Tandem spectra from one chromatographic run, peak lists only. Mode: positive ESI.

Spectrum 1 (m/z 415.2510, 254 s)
-----
97.1018 [21]
107.0870 [6]
125.0965 [55]
135.0820 [5]
153.0918 [5]
171.1023 [100]
172.1055 [12]
227.1280 [42]
228.1315 [7]
397.2212 [13]
-----

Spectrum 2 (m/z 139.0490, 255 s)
-----
65.0378 [5]
80.9738 [18]
96.9559 [3]
98.9624 [27]
98.9844 [100]
100.9567 [9]
100.9878 [4]
102.0127 [16]
111.0457 [8]
121.0295 [14]
-----

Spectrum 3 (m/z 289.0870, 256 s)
-----
121.0997 [9]
123.0446 [10]
135.0804 [9]
139.0397 [100]
140.0438 [12]
165.0525 [14]
205.0504 [10]
245.1160 [20]
273.1870 [21]
275.2006 [9]
-----

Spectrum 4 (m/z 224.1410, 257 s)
-----
79.0543 [9]
93.0709 [31]
95.0499 [5]
97.9700 [8]
101.9497 [7]
119.0489 [6]
121.0653 [33]
165.0557 [100]
166.0606 [9]
167.0684 [7]
-----

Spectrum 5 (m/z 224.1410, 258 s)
-----
58.0650 [4]
79.0542 [7]
93.0707 [34]
97.9689 [11]
101.9495 [7]
119.0505 [8]
121.0659 [30]
141.9588 [6]
165.0556 [100]
166.0584 [13]
-----

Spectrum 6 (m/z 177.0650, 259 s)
-----
98.9616 [33]
98.9837 [12]
121.0654 [100]
122.0687 [11]
133.0664 [77]
134.0691 [11]
145.0289 [6]
147.0458 [11]
148.0514 [7]
149.0564 [6]
-----

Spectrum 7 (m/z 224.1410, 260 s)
-----
60.0806 [6]
79.0555 [8]
93.0704 [35]
97.9698 [11]
101.9516 [5]
121.0665 [32]
138.9715 [4]
165.0556 [100]
166.0598 [10]
167.0706 [13]
-----

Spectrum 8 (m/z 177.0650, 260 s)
-----
91.0532 [18]
98.9617 [100]
98.9842 [26]
119.0516 [15]
121.0678 [30]
133.0667 [33]
137.0564 [16]
147.0428 [38]
149.0608 [22]
163.0424 [15]
-----

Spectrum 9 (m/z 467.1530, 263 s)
-----
131.0500 [65]
132.0534 [8]
163.0395 [100]
164.0437 [12]
287.0922 [16]
288.0941 [4]
319.0815 [47]
320.0872 [7]
-----

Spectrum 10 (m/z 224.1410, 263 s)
-----
79.0552 [12]
91.0549 [4]
93.0706 [35]
97.9687 [13]
101.9489 [8]
121.0655 [36]
141.9633 [4]
165.0555 [100]
166.0583 [6]
179.1054 [7]
-----

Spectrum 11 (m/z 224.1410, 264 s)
-----
93.0702 [33]
97.9692 [13]
101.9505 [9]
119.0489 [7]
121.0660 [31]
141.9591 [7]
165.0554 [100]
166.0589 [10]
167.0722 [7]
179.1054 [14]
-----

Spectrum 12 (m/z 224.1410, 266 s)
-----
58.0654 [5]
79.0533 [6]
93.0704 [33]
97.9694 [10]
101.9508 [6]
121.0652 [32]
141.9588 [9]
165.0553 [100]
166.0583 [13]
167.0697 [6]
-----

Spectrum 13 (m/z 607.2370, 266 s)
-----
139.0421 [62]
153.0174 [53]
184.0719 [100]
289.0798 [33]
291.1960 [37]
303.0484 [37]
303.0608 [53]
347.2277 [31]
421.1219 [36]
451.2423 [30]
-----

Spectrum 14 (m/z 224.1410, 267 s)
-----
79.0552 [8]
93.0699 [31]
97.9693 [12]
101.9510 [7]
119.0505 [5]
121.0657 [28]
165.0547 [100]
166.0589 [7]
171.1024 [4]
182.9632 [5]
-----

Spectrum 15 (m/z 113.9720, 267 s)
-----
58.0637 [22]
72.9400 [19]
73.9357 [8]
77.0388 [100]
77.9263 [13]
82.9936 [8]
85.0298 [8]
89.0396 [6]
91.0559 [14]
104.9521 [11]
-----

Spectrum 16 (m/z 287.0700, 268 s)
-----
123.0447 [19]
137.0978 [22]
139.0418 [100]
147.0406 [18]
151.0414 [17]
163.0416 [19]
165.0539 [23]
167.1071 [32]
179.1079 [20]
249.0501 [36]
-----

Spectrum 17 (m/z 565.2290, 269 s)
-----
133.0297 [24]
167.0717 [100]
181.0495 [50]
184.0749 [29]
191.0723 [68]
315.1224 [30]
329.1022 [82]
371.1491 [26]
381.1353 [22]
535.1955 [34]
-----

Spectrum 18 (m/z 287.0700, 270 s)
-----
81.0687 [18]
109.1036 [15]
123.0451 [19]
139.0391 [100]
145.1026 [21]
165.0156 [13]
165.0536 [16]
165.9117 [14]
249.0488 [22]
271.1654 [12]
-----

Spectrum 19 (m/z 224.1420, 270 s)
-----
79.0538 [10]
93.0701 [34]
97.9689 [9]
101.9504 [6]
119.0485 [5]
121.0654 [27]
141.9597 [6]
165.0551 [100]
166.0596 [10]
167.0733 [5]
-----

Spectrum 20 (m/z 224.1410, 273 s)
-----
79.0540 [4]
93.0709 [35]
94.0749 [4]
97.9703 [7]
101.9492 [11]
119.0513 [5]
121.0654 [30]
141.9624 [4]
165.0557 [100]
166.0599 [10]
-----

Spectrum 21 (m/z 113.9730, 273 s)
-----
58.0638 [27]
59.0735 [18]
72.9352 [27]
74.9341 [26]
75.0275 [8]
77.0384 [100]
86.0546 [28]
91.0577 [25]
96.0819 [13]
101.9436 [18]
-----

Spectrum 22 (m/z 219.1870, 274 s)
-----
118.9216 [4]
119.0504 [6]
121.1024 [5]
136.9319 [32]
161.1336 [5]
175.1466 [4]
178.1257 [5]
203.1435 [100]
204.1473 [16]
-----

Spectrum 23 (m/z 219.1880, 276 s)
-----
118.9215 [12]
119.0505 [18]
119.0857 [7]
121.1014 [5]
136.9316 [100]
161.1318 [8]
163.0402 [9]
178.1225 [10]
203.1439 [87]
204.1473 [9]
-----

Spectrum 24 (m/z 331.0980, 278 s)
-----
153.0203 [4]
231.8620 [5]
232.8723 [29]
248.8824 [4]
249.8708 [15]
250.8813 [100]
252.8818 [11]
268.8871 [4]
315.0501 [14]
316.0629 [14]
-----

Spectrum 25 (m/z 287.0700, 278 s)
-----
135.0806 [19]
139.0395 [100]
140.0413 [17]
147.0439 [20]
165.0567 [26]
245.1180 [22]
247.1339 [18]
249.0487 [24]
269.1501 [18]
273.1805 [28]
-----

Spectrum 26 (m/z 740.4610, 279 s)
-----
184.0744 [100]
185.0764 [8]
582.3016 [33]
583.3064 [11]
622.3282 [8]
686.4000 [5]
704.4129 [15]
705.4171 [7]
722.4210 [39]
723.4255 [19]
-----

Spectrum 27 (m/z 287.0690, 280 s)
-----
95.0874 [18]
119.0849 [27]
131.0504 [18]
139.0406 [100]
149.0958 [22]
161.0966 [23]
165.0578 [27]
165.9135 [19]
207.0683 [21]
249.0516 [63]
-----

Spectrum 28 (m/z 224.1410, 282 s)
-----
93.0696 [31]
97.9694 [8]
101.9506 [10]
121.0655 [29]
141.9587 [8]
163.1491 [11]
165.0556 [100]
166.0587 [10]
180.1751 [19]
208.1722 [14]
-----

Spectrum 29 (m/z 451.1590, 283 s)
-----
131.0495 [70]
132.0529 [9]
147.0453 [100]
148.0464 [6]
165.0559 [4]
287.0958 [13]
303.0854 [48]
304.0901 [4]
339.1465 [3]
413.2650 [11]
-----

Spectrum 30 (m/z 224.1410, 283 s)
-----
79.0551 [9]
93.0703 [32]
97.9690 [6]
101.9510 [7]
119.0500 [7]
121.0657 [28]
163.0683 [5]
165.0558 [100]
166.0611 [11]
168.1033 [4]
-----

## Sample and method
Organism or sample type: Camellia sinensis
Run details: material: green tea
Dataset: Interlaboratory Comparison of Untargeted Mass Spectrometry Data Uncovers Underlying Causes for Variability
